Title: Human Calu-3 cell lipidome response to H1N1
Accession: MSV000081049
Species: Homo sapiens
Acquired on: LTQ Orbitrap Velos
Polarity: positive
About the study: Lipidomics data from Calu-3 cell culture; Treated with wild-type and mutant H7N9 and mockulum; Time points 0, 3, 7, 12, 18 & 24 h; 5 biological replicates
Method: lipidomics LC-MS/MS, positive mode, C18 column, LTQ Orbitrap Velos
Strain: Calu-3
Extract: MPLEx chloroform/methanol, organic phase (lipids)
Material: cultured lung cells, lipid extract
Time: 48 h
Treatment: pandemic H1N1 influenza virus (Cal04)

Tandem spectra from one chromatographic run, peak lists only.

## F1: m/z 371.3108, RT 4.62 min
101.058 : 45 / 111.042 : 100 / 116.966 : 9 / 128.952 : 9 / 129.053 : 82 / 138.991 : 10 / 147.063 : 16 / 195.032 : 19 / 219.052 : 7 / 268.260 : 13 / 285.006 : 13 / 330.918 : 7 / 361.957 : 13 / 371.312 : 9

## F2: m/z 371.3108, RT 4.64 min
129.073 : 22 / 146.975 : 23 / 241.101 : 34 / 259.135 : 100 / 353.263 : 8 / 354.217 : 5 / 355.096 : 18

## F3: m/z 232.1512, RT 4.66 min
98.974 : 10 / 107.069 : 97 / 109.004 : 11 / 137.876 : 6 / 146.058 : 8 / 157.074 : 7 / 158.093 : 7 / 170.115 : 100 / 173.094 : 17 / 174.125 : 40 / 200.103 : 15 / 207.872 : 7 / 214.177 : 41 / 229.933 : 6

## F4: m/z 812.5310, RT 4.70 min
207.873 : 71 / 454.320 : 17 / 570.259 : 10 / 605.618 : 94 / 627.626 : 88 / 629.256 : 9 / 645.686 : 18 / 679.116 : 7 / 714.622 : 38 / 723.750 : 12 / 725.628 : 100 / 779.246 : 9 / 794.021 : 7 / 795.565 : 8

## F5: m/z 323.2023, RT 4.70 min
98.983 : 40 / 106.873 : 17 / 113.058 : 86 / 131.068 : 95 / 189.110 : 22 / 199.112 : 17 / 223.972 : 19 / 237.055 : 16 / 264.983 : 44 / 276.781 : 14 / 276.811 : 100 / 286.808 : 51 / 294.939 : 16 / 299.826 : 45

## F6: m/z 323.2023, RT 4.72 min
113.027 : 16 / 131.107 : 27 / 181.187 : 12 / 189.126 : 59 / 207.185 : 45 / 235.184 : 16 / 238.911 : 20 / 247.115 : 59 / 264.007 : 16 / 265.081 : 95 / 288.246 : 14 / 295.353 : 18 / 305.086 : 100 / 306.078 : 23

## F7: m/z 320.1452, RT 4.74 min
105.069 : 7 / 114.090 : 9 / 124.074 : 100 / 127.085 : 7 / 133.063 : 100 / 142.084 : 12 / 152.105 : 9 / 179.068 : 72 / 250.151 : 67 / 292.150 : 84 / 320.145 : 26

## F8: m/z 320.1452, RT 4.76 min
114.039 : 14 / 132.985 : 41 / 178.984 : 100 / 250.074 : 77 / 292.112 : 88

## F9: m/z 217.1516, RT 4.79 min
85.058 : 18 / 87.112 : 43 / 103.024 : 20 / 129.094 : 11 / 142.100 : 100 / 154.983 : 9 / 157.041 : 37 / 157.974 : 15 / 168.038 : 18 / 173.057 : 38 / 175.880 : 46 / 185.189 : 55 / 199.114 : 51 / 200.144 : 17

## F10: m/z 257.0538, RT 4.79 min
131.047 : 8 / 131.084 : 22 / 159.078 : 100 / 257.053 : 15

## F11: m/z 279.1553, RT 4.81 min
93.067 : 12 / 109.100 : 20 / 120.964 : 12 / 121.099 : 10 / 123.115 : 18 / 149.021 : 100 / 159.078 : 30 / 162.987 : 29 / 166.120 : 28 / 179.034 : 13 / 201.044 : 16 / 219.052 : 17 / 255.908 : 20 / 261.219 : 26

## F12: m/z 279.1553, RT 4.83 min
149.010 : 17 / 166.959 : 5 / 180.994 : 11 / 204.944 : 100 / 219.066 : 9 / 223.016 : 7 / 261.183 : 31 / 262.125 : 5
